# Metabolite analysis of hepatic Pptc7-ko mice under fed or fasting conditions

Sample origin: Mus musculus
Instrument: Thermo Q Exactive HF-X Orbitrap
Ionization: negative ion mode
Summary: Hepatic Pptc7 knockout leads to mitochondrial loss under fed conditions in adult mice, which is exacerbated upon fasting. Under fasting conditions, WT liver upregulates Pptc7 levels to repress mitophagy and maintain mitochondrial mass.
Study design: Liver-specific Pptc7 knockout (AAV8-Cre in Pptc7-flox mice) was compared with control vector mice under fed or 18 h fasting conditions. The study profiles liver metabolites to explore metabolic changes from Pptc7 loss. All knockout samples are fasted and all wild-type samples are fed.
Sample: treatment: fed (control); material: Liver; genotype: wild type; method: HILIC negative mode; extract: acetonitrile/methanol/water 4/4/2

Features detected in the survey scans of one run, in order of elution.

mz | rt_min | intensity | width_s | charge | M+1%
141.046 | 7.97 | 6.0e5 | 9 | - | -
153.868 | 7.97 | 3.2e6 | 4 | - | -
602.347 | 7.97 | 2.5e6 | 3 | 1 | 34
221.012 | 7.97 | 1.6e6 | 2 | - | -
174.839 | 7.97 | 1.2e6 | 2 | - | -
210.149 | 7.97 | 1.0e6 | 3 | - | -
213.950 | 7.97 | 8.5e5 | 3 | - | -
83.013 | 7.97 | 8.2e5 | 6 | - | -
172.842 | 7.97 | 8.0e5 | 2 | - | -
193.815 | 7.97 | 8.0e5 | 3 | - | -
96.969 | 7.97 | 7.9e5 | 3 | - | -
528.310 | 7.97 | 5.9e5 | 3 | - | -
118.968 | 7.98 | 2.0e6 | 3 | - | -
206.974 | 7.98 | 1.8e6 | 3 | - | -
415.197 | 7.98 | 1.8e6 | 3 | 1 | 23
175.024 | 7.98 | 1.7e6 | 5 | - | -
201.801 | 7.98 | 1.3e6 | 3 | - | -
132.899 | 7.98 | 1.1e6 | 3 | - | -
174.076 | 7.98 | 6.2e5 | 4 | - | -
112.987 | 7.99 | 4.8e6 | 7 | 1 | 6
119.946 | 7.99 | 4.3e6 | 13 | - | -
135.894 | 7.99 | 2.7e6 | 3 | - | -
192.958 | 7.99 | 2.4e6 | 9 | - | -
213.113 | 7.99 | 1.5e6 | 6 | 1 | 17
158.846 | 7.99 | 1.3e6 | 5 | - | -
258.055 | 7.99 | 1.1e6 | 3 | - | -
137.891 | 7.99 | 8.7e5 | 3 | - | -
179.955 | 7.99 | 7.7e5 | 3 | - | -
269.055 | 7.99 | 7.0e5 | 3 | - | -
268.801 | 7.99 | 6.3e5 | 4 | - | -
240.099 | 7.99 | 6.1e5 | 3 | - | -
168.831 | 7.99 | 6.1e5 | 4 | - | -
128.891 | 8.00 | 3.9e6 | 7 | 1 | 14
132.885 | 8.00 | 1.6e6 | 7 | - | -
176.980 | 8.00 | 1.2e6 | 9 | - | -
215.032 | 8.00 | 1.1e6 | 5 | - | -
556.318 | 8.00 | 7.3e5 | 3 | - | -
152.883 | 8.00 | 6.7e5 | 8 | - | -
150.886 | 8.00 | 6.1e5 | 7 | - | -
619.289 | 8.01 | 1.1e6 | 6 | 1 | 35
554.302 | 8.03 | 2.7e6 | 3 | 1 | 30
504.309 | 8.03 | 1.4e6 | 4 | - | -
144.869 | 8.04 | 1.3e6 | 7 | - | -
530.302 | 8.04 | 3.2e6 | 5 | - | -
144.066 | 8.04 | 1.3e6 | 5 | - | -
110.898 | 8.04 | 1.2e6 | 6 | - | -
168.913 | 8.04 | 1.1e6 | 7 | - | -
532.298 | 8.04 | 9.9e5 | 4 | 1 | 26
116.034 | 8.04 | 9.1e5 | 3 | - | -
170.910 | 8.04 | 7.3e5 | 7 | - | -
125.000 | 8.04 | 6.3e5 | 5 | - | -
94.989 | 8.05 | 2.8e6 | 5 | - | -
108.901 | 8.05 | 1.6e6 | 6 | - | -
146.866 | 8.05 | 1.3e6 | 6 | - | -
96.987 | 8.05 | 1.1e6 | 4 | - | -
131.034 | 8.05 | 1.1e6 | 5 | - | -
171.077 | 8.05 | 9.5e5 | 4 | - | -
160.907 | 8.05 | 8.9e5 | 6 | - | -
187.097 | 8.05 | 7.4e5 | 4 | - | -
114.919 | 8.05 | 6.5e5 | 4 | - | -
117.018 | 8.06 | 2.8e6 | 4 | - | -
145.061 | 8.06 | 2.4e6 | 5 | - | -
112.921 | 8.06 | 2.2e6 | 4 | - | -
145.050 | 8.06 | 9.1e5 | 4 | - | -
152.936 | 8.06 | 8.3e5 | 8 | 1 | 15
139.896 | 8.06 | 8.2e5 | 6 | - | -
297.243 | 8.06 | 7.0e5 | 6 | - | -
602.302 | 8.06 | 6.8e5 | 3 | 1 | 43
232.924 | 8.07 | 3.5e6 | 6 | - | -
286.912 | 8.07 | 3.4e6 | 5 | - | -
96.921 | 8.07 | 2.0e6 | 7 | - | -
211.930 | 8.07 | 9.4e5 | 10 | - | -
212.928 | 8.07 | 6.4e5 | 6 | - | -
136.862 | 8.08 | 5.7e6 | 6 | - | -
288.909 | 8.08 | 1.8e6 | 9 | - | -
599.320 | 8.08 | 1.2e6 | 3 | - | -
578.302 | 8.08 | 1.1e6 | 3 | 1 | 35
138.859 | 8.08 | 8.8e5 | 6 | - | -
528.309 | 8.08 | 8.0e5 | 3 | - | -
135.894 | 8.09 | 4.5e6 | 2 | - | -
162.841 | 8.09 | 3.6e6 | 2 | - | -
164.839 | 8.09 | 3.3e6 | 2 | - | -
558.334 | 8.09 | 3.1e6 | 3 | 1 | 29
256.059 | 8.09 | 3.0e6 | 3 | - | -
132.953 | 8.09 | 2.5e6 | 8 | - | -
186.924 | 8.09 | 2.4e6 | 2 | - | -
258.056 | 8.09 | 1.9e6 | 3 | - | -
166.835 | 8.09 | 1.8e6 | 2 | - | -
137.891 | 8.09 | 1.6e6 | 3 | - | -
121.943 | 8.09 | 1.5e6 | 13 | - | -
335.134 | 8.09 | 1.5e6 | 2 | 1 | 15
556.319 | 8.09 | 1.4e6 | 3 | - | -
151.025 | 8.09 | 1.2e6 | 5 | - | -
602.346 | 8.09 | 1.2e6 | 3 | 1 | 23
159.029 | 8.09 | 1.1e6 | 2 | - | -
261.055 | 8.09 | 1.1e6 | 2 | - | -
188.092 | 8.09 | 9.2e5 | 2 | - | -
115.003 | 8.09 | 9.1e5 | 4 | - | -
137.986 | 8.09 | 8.2e5 | 3 | - | -
194.955 | 8.09 | 8.0e5 | 9 | - | -
233.030 | 8.09 | 7.4e5 | 39 | - | -
161.842 | 8.09 | 7.1e5 | 2 | - | -
178.977 | 8.09 | 6.9e5 | 8 | - | -
443.192 | 8.09 | 6.9e5 | 3 | - | -
415.197 | 8.09 | 6.9e5 | 2 | - | -
243.124 | 8.09 | 6.8e5 | 2 | - | -
202.108 | 8.09 | 6.1e5 | 2 | - | -
99.925 | 8.09 | 6.1e5 | 5 | - | -
167.833 | 8.10 | 5.3e6 | 3 | 1 | 8
71.013 | 8.10 | 4.8e6 | 4 | - | -
226.012 | 8.10 | 4.7e6 | 5 | - | -
84.950 | 8.10 | 4.6e6 | 3 | - | -
153.868 | 8.10 | 4.3e6 | 3 | - | -
254.080 | 8.10 | 3.1e6 | 2 | - | -
508.341 | 8.10 | 2.9e6 | 3 | 1 | 28
155.865 | 8.10 | 2.8e6 | 3 | - | -
145.013 | 8.10 | 2.4e6 | 3 | - | -
135.970 | 8.10 | 2.4e6 | 5 | - | -
191.019 | 8.10 | 2.0e6 | 3 | - | -
201.801 | 8.10 | 1.6e6 | 2 | - | -
98.948 | 8.10 | 1.5e6 | 10 | - | -
228.009 | 8.10 | 1.5e6 | 5 | - | -
124.987 | 8.10 | 1.4e6 | 6 | - | -
85.028 | 8.10 | 1.2e6 | 3 | - | -
146.081 | 8.10 | 1.2e6 | 3 | - | -
189.861 | 8.10 | 1.1e6 | 2 | - | -
191.858 | 8.10 | 1.1e6 | 2 | - | -
256.077 | 8.10 | 1.0e6 | 2 | - | -
88.039 | 8.10 | 9.9e5 | 12 | - | -
96.969 | 8.10 | 9.2e5 | 3 | - | -
101.023 | 8.10 | 9.1e5 | 6 | - | -
226.774 | 8.10 | 9.1e5 | 3 | - | -
258.075 | 8.10 | 7.9e5 | 4 | - | -
193.815 | 8.10 | 7.5e5 | 2 | - | -
119.975 | 8.10 | 6.2e5 | 4 | - | -
147.029 | 8.10 | 5.8e5 | 3 | - | -
190.859 | 8.11 | 5.2e6 | 3 | - | -
259.816 | 8.11 | 4.4e6 | 2 | - | -
192.856 | 8.11 | 3.9e6 | 3 | - | -
144.865 | 8.11 | 1.0e6 | 3 | - | -
171.831 | 8.11 | 1.0e6 | 3 | - | -
258.819 | 8.11 | 1.0e6 | 2 | - | -
256.822 | 8.11 | 9.4e5 | 2 | - | -
187.860 | 8.11 | 8.8e5 | 3 | - | -
126.904 | 8.11 | 8.3e5 | 29 | - | -
146.862 | 8.11 | 7.4e5 | 2 | - | -
194.905 | 8.11 | 7.0e5 | 7 | - | -
170.832 | 8.11 | 6.1e5 | 4 | - | -
243.899 | 8.11 | 6.0e5 | 3 | - | -
235.953 | 8.11 | 5.0e6 | 32 | - | -
580.362 | 8.11 | 4.9e6 | 3 | 1 | 31
506.325 | 8.11 | 1.6e6 | 3 | 1 | 31
283.078 | 8.11 | 1.2e6 | 5 | - | -
130.991 | 8.11 | 1.2e6 | 4 | - | -
116.928 | 8.11 | 1.0e6 | 17 | - | -
269.212 | 8.11 | 9.6e5 | 5 | 1 | 16
271.228 | 8.11 | 8.3e5 | 3 | - | -
568.362 | 8.11 | 7.8e5 | 3 | - | -
217.878 | 8.11 | 7.3e5 | 2 | - | -
504.310 | 8.12 | 3.7e6 | 3 | 1 | 30
94.980 | 8.12 | 2.1e6 | 4 | - | -
619.289 | 8.12 | 1.1e6 | 3 | - | -
290.945 | 8.12 | 6.4e5 | 13 | - | -
143.107 | 8.12 | 6.0e5 | 5 | - | -
281.099 | 8.13 | 2.0e6 | 4 | 1 | 14
253.031 | 8.14 | 1.9e6 | 9 | - | -
636.349 | 8.14 | 1.8e6 | 3 | 1 | 26
123.901 | 8.14 | 1.5e6 | 8 | - | -
557.321 | 8.14 | 1.5e6 | 3 | 1 | 22
531.305 | 8.14 | 1.0e6 | 3 | - | -
537.331 | 8.14 | 9.7e5 | 3 | 1 | 25
112.985 | 8.15 | 3.7e6 | 36 | 1 | 4
599.320 | 8.15 | 1.7e6 | 3 | 1 | 35
158.938 | 8.15 | 1.6e6 | 13 | - | -
171.027 | 8.15 | 1.0e6 | 12 | - | -
237.008 | 8.15 | 9.2e5 | 62 | - | -
552.331 | 8.15 | 7.8e5 | 3 | 1 | 35
141.046 | 8.15 | 6.2e5 | 5 | - | -
540.331 | 8.15 | 5.8e5 | 4 | 1 | 31
155.873 | 8.16 | 1.1e6 | 18 | - | -
162.981 | 8.16 | 6.3e5 | 31 | - | -
124.006 | 8.17 | 2.5e6 | 3 | - | -
79.956 | 8.17 | 2.3e6 | 3 | - | -
140.986 | 8.17 | 7.9e5 | 5 | - | -
141.127 | 8.17 | 6.8e5 | 7 | - | -
223.095 | 8.17 | 6.6e5 | 4 | - | -
174.001 | 8.17 | 6.0e5 | 14 | - | -
146.849 | 8.18 | 8.6e5 | 6 | - | -
134.046 | 8.19 | 9.2e5 | 10 | - | -
141.123 | 8.19 | 8.6e5 | 6 | - | -
141.046 | 8.19 | 7.2e5 | 7 | - | -
246.074 | 8.20 | 2.2e6 | 5 | 1 | 14
147.044 | 8.20 | 1.1e6 | 6 | 1 | 13
199.097 | 8.20 | 7.8e5 | 3 | - | -
130.050 | 8.21 | 8.4e5 | 16 | - | -
197.962 | 8.21 | 6.0e5 | 49 | - | -
79.956 | 8.22 | 2.0e6 | 4 | - | -
124.001 | 8.25 | 1.1e6 | 26 | - | -
98.948 | 8.26 | 1.4e6 | 5 | - | -
91.029 | 8.26 | 1.3e6 | 110 | - | -
80.964 | 8.27 | 3.5e6 | 4 | - | -
110.975 | 8.27 | 1.7e6 | 4 | - | -
116.024 | 8.30 | 2.3e6 | 11 | - | -
140.985 | 8.30 | 8.9e5 | 5 | - | -
524.299 | 8.30 | 6.2e5 | 4 | 1 | 26
199.097 | 8.31 | 1.9e6 | 3 | 1 | 12
123.901 | 8.32 | 1.7e6 | 8 | - | -
79.956 | 8.32 | 2.7e6 | 3 | - | -
124.006 | 8.32 | 1.2e6 | 3 | - | -
116.024 | 8.33 | 2.2e6 | 36 | - | -
98.948 | 8.33 | 1.3e6 | 25 | - | -
115.075 | 8.33 | 7.4e5 | 4 | - | -
111.008 | 8.36 | 1.2e6 | 12 | - | -
99.008 | 8.37 | 1.6e6 | 12 | - | -
187.097 | 8.37 | 2.2e6 | 4 | 1 | 8
141.123 | 8.37 | 9.7e5 | 7 | - | -
188.045 | 8.37 | 8.7e5 | 5 | - | -
226.075 | 8.38 | 1.8e6 | 4 | - | -
140.907 | 8.38 | 1.5e6 | 4 | 1 | 6
283.164 | 8.38 | 1.4e6 | 4 | 1 | 12
85.003 | 8.38 | 1.2e6 | 7 | - | -
272.099 | 8.38 | 1.1e6 | 5 | 1 | 24
215.064 | 8.38 | 1.0e6 | 6 | - | -
130.956 | 8.38 | 7.9e5 | 6 | - | -
141.127 | 8.38 | 6.5e5 | 3 | - | -
304.052 | 8.38 | 6.2e5 | 4 | - | -
131.084 | 8.38 | 6.2e5 | 5 | - | -
294.093 | 8.38 | 6.2e5 | 5 | - | -
288.076 | 8.39 | 2.0e6 | 5 | 1 | 10
210.931 | 8.39 | 1.1e6 | 9 | - | -
124.006 | 8.40 | 1.1e6 | 2 | - | -
111.946 | 8.40 | 8.9e5 | 3 | - | -
313.931 | 8.45 | 2.1e6 | 63 | - | -
99.008 | 8.48 | 1.2e6 | 6 | - | -
140.985 | 8.48 | 8.9e5 | 13 | - | -
124.006 | 8.50 | 1.6e6 | 2 | - | -
218.103 | 8.51 | 9.0e5 | 4 | - | -
296.617 | 8.53 | 2.4e6 | 4 | 2 | 23
285.085 | 8.53 | 1.3e6 | 5 | 1 | 15
594.241 | 8.53 | 7.2e5 | 3 | 1 | 34
116.049 | 8.53 | 7.0e5 | 5 | - | -
99.008 | 8.54 | 1.2e6 | 2 | - | -
129.018 | 8.54 | 1.2e6 | 39 | - | -
282.084 | 8.55 | 2.4e6 | 5 | 1 | 12
85.003 | 8.55 | 1.2e6 | 16 | - | -
131.034 | 8.55 | 8.9e5 | 3 | - | -
124.001 | 8.56 | 9.5e5 | 26 | - | -
226.075 | 8.58 | 5.8e5 | 7 | - | -
212.090 | 8.59 | 4.8e6 | 5 | 1 | 8
253.031 | 8.59 | 1.6e6 | 12 | - | -
288.076 | 8.59 | 1.5e6 | 4 | 1 | 13
123.901 | 8.59 | 1.4e6 | 34 | - | -
140.907 | 8.59 | 1.4e6 | 7 | - | -
84.950 | 8.59 | 1.2e6 | 19 | - | -
272.099 | 8.59 | 7.7e5 | 4 | 1 | 16
146.849 | 8.59 | 7.3e5 | 8 | - | -
129.990 | 8.59 | 6.9e5 | 3 | - | -
215.064 | 8.59 | 6.8e5 | 7 | - | -
234.975 | 8.60 | 1.2e6 | 59 | - | -
134.046 | 8.60 | 9.1e5 | 34 | - | -
184.009 | 8.60 | 8.6e5 | 67 | 1 | 17
317.976 | 8.60 | 6.4e5 | 35 | - | -
119.946 | 8.62 | 1.2e6 | 6 | - | -
124.006 | 8.64 | 9.5e5 | 4 | - | -
235.973 | 8.66 | 4.0e6 | 38 | 1 | 6
143.990 | 8.66 | 3.2e6 | 67 | - | -
167.931 | 8.66 | 1.7e6 | 61 | - | -
148.969 | 8.66 | 1.3e6 | 59 | - | -
140.986 | 8.67 | 1.1e6 | 4 | - | -
116.971 | 8.67 | 1.0e6 | 71 | - | -
169.928 | 8.67 | 6.4e5 | 60 | - | -
127.000 | 8.71 | 3.0e6 | 36 | - | -
79.956 | 8.71 | 2.9e6 | 3 | - | -
199.037 | 8.74 | 8.5e5 | 6 | - | -
85.003 | 8.76 | 1.1e6 | 3 | - | -
223.019 | 8.78 | 5.5e6 | 50 | - | -
202.026 | 8.78 | 2.2e6 | 60 | - | -
305.023 | 8.78 | 1.7e6 | 39 | - | -
119.946 | 8.78 | 1.3e6 | 7 | - | -
99.008 | 8.78 | 1.0e6 | 12 | - | -
147.962 | 8.79 | 7.4e5 | 59 | - | -
365.031 | 8.79 | 6.2e5 | 37 | - | -
119.946 | 8.81 | 1.2e6 | 10 | - | -
359.014 | 8.81 | 1.2e6 | 39 | 1 | 21
146.849 | 8.83 | 8.1e5 | 16 | - | -
283.028 | 8.84 | 2.5e6 | 40 | - | -
85.003 | 8.84 | 1.0e6 | 4 | - | -
98.948 | 8.84 | 7.1e5 | 21 | - | -
111.008 | 8.85 | 7.5e5 | 28 | - | -
87.044 | 8.87 | 6.9e5 | 6 | - | -
230.046 | 8.87 | 1.2e6 | 6 | - | -
160.061 | 8.88 | 1.3e6 | 5 | - | -
140.985 | 8.88 | 9.6e5 | 3 | - | -
381.009 | 8.89 | 1.3e6 | 37 | - | -
181.071 | 8.89 | 9.9e5 | 12 | - | -
134.046 | 8.92 | 7.2e5 | 16 | - | -
203.022 | 8.93 | 2.9e6 | 61 | - | -
123.901 | 8.93 | 1.2e6 | 46 | - | -
116.024 | 8.98 | 2.0e6 | 6 | - | -
124.001 | 8.98 | 7.2e5 | 62 | - | -
224.962 | 8.99 | 1.3e6 | 5 | - | -
141.979 | 8.99 | 6.7e5 | 5 | - | -
374.992 | 9.00 | 1.4e6 | 30 | - | -
68.013 | 9.00 | 1.2e6 | 66 | - | -
158.988 | 9.00 | 6.2e5 | 88 | - | -
141.123 | 9.01 | 1.4e6 | 17 | - | -
147.079 | 9.01 | 7.2e5 | 19 | - | -
143.020 | 9.02 | 1.5e6 | 97 | - | -
160.061 | 9.02 | 8.2e5 | 5 | - | -
141.046 | 9.03 | 9.1e5 | 18 | - | -
120.037 | 9.04 | 1.4e6 | 122 | - | -
119.946 | 9.04 | 1.2e6 | 12 | - | -
116.034 | 9.05 | 3.6e6 | 5 | 1 | 4
141.048 | 9.05 | 8.0e5 | 6 | - | -
299.006 | 9.06 | 5.1e6 | 58 | - | -
99.008 | 9.06 | 1.1e6 | 18 | - | -
174.992 | 9.06 | 7.7e5 | 66 | - | -
116.024 | 9.10 | 1.9e6 | 7 | - | -
140.986 | 9.10 | 1.0e6 | 15 | - | -
136.990 | 9.10 | 9.3e5 | 74 | - | -
79.956 | 9.10 | 7.9e5 | 6 | - | -
146.081 | 9.13 | 8.4e5 | 6 | - | -
84.950 | 9.17 | 1.7e6 | 12 | - | -
314.945 | 9.17 | 9.4e5 | 53 | 1 | 11
79.956 | 9.18 | 2.0e6 | 3 | - | -
116.024 | 9.18 | 1.8e6 | 9 | - | -
124.006 | 9.18 | 9.4e5 | 3 | - | -
116.034 | 9.19 | 3.8e6 | 5 | 1 | 5
112.985 | 9.19 | 2.4e6 | 16 | - | -
108.995 | 9.19 | 1.2e6 | 2 | - | -
296.098 | 9.19 | 8.4e5 | 4 | - | -
140.907 | 9.22 | 2.1e6 | 10 | 1 | 4
85.003 | 9.22 | 1.4e6 | 31 | - | -
141.126 | 9.22 | 8.0e5 | 4 | - | -
75.008 | 9.22 | 3.9e6 | 4 | 1 | 3
102.055 | 9.22 | 2.0e6 | 6 | 1 | 6
129.018 | 9.22 | 1.7e6 | 10 | 1 | 8
187.108 | 9.22 | 1.3e6 | 4 | 1 | 10
190.035 | 9.22 | 7.1e5 | 9 | - | -
98.024 | 9.22 | 6.9e5 | 3 | - | -
269.088 | 9.23 | 3.1e6 | 4 | 1 | 10
255.072 | 9.23 | 2.9e6 | 4 | 1 | 11
99.008 | 9.23 | 1.5e6 | 4 | 1 | 7
258.083 | 9.23 | 1.4e6 | 5 | 1 | 14
233.150 | 9.23 | 6.7e5 | 4 | - | -
367.105 | 9.24 | 4.3e6 | 4 | 1 | 13
198.074 | 9.24 | 4.0e6 | 7 | 1 | 7
130.086 | 9.24 | 2.1e6 | 11 | - | -
274.061 | 9.24 | 2.0e6 | 7 | 1 | 10
366.109 | 9.24 | 1.1e6 | 4 | - | -
326.109 | 9.24 | 1.1e6 | 3 | 1 | 13
212.059 | 9.24 | 8.7e5 | 4 | - | -
102.019 | 9.24 | 8.1e5 | 57 | - | -
149.045 | 9.24 | 7.0e5 | 14 | - | -
350.089 | 9.24 | 6.9e5 | 4 | - | -
85.028 | 9.25 | 1.8e6 | 16 | 1 | 7
74.024 | 9.25 | 8.1e5 | 9 | - | -
152.995 | 9.27 | 2.6e6 | 4 | - | -
216.036 | 9.27 | 2.4e6 | 15 | - | -
84.950 | 9.27 | 1.6e6 | 6 | - | -
165.033 | 9.27 | 7.7e5 | 6 | - | -
114.027 | 9.27 | 6.4e5 | 15 | 1 | 13
99.008 | 9.28 | 9.5e5 | 3 | - | -
308.098 | 9.30 | 1.2e6 | 4 | 1 | 13
378.241 | 9.30 | 6.5e5 | 3 | - | -
222.134 | 9.31 | 3.0e6 | 7 | 1 | 9
84.950 | 9.31 | 1.5e6 | 19 | - | -
140.985 | 9.31 | 8.1e5 | 10 | - | -
125.023 | 9.31 | 6.2e5 | 17 | - | -
101.023 | 9.34 | 5.2e6 | 21 | 1 | 5
131.034 | 9.34 | 1.1e6 | 20 | 1 | 8
220.995 | 9.34 | 9.9e5 | 59 | 1 | 8
143.034 | 9.35 | 3.2e6 | 17 | - | -
221.066 | 9.35 | 2.9e6 | 5 | 1 | 8
116.024 | 9.36 | 1.6e6 | 8 | - | -
146.045 | 9.39 | 1.6e6 | 3 | - | -
99.008 | 9.40 | 1.0e6 | 6 | - | -
262.069 | 9.40 | 1.6e6 | 5 | 1 | 11
152.995 | 9.40 | 1.5e6 | 3 | - | -
360.130 | 9.40 | 1.2e6 | 6 | 1 | 15
219.977 | 9.40 | 6.2e5 | 63 | - | -
119.946 | 9.42 | 7.4e5 | 9 | - | -
205.065 | 9.42 | 6.2e5 | 4 | - | -
129.018 | 9.46 | 1.3e6 | 17 | - | -
99.008 | 9.46 | 1.2e6 | 4 | - | -
111.008 | 9.46 | 9.2e5 | 30 | - | -
141.047 | 9.46 | 7.1e5 | 11 | - | -
112.985 | 9.47 | 1.7e6 | 20 | - | -
120.037 | 9.47 | 1.3e6 | 10 | - | -
128.071 | 9.50 | 2.9e6 | 5 | 1 | 6
124.006 | 9.50 | 2.0e6 | 3 | - | -
116.024 | 9.50 | 1.7e6 | 8 | - | -
79.956 | 9.50 | 8.9e5 | 4 | - | -
145.061 | 9.50 | 6.1e5 | 6 | - | -
119.946 | 9.51 | 8.3e5 | 18 | - | -
140.986 | 9.52 | 8.0e5 | 4 | - | -
375.166 | 9.53 | 7.0e5 | 5 | 1 | 16
145.013 | 9.54 | 1.1e6 | 24 | - | -
105.018 | 9.56 | 6.4e5 | 9 | - | -
148.969 | 9.57 | 7.9e5 | 22 | - | -
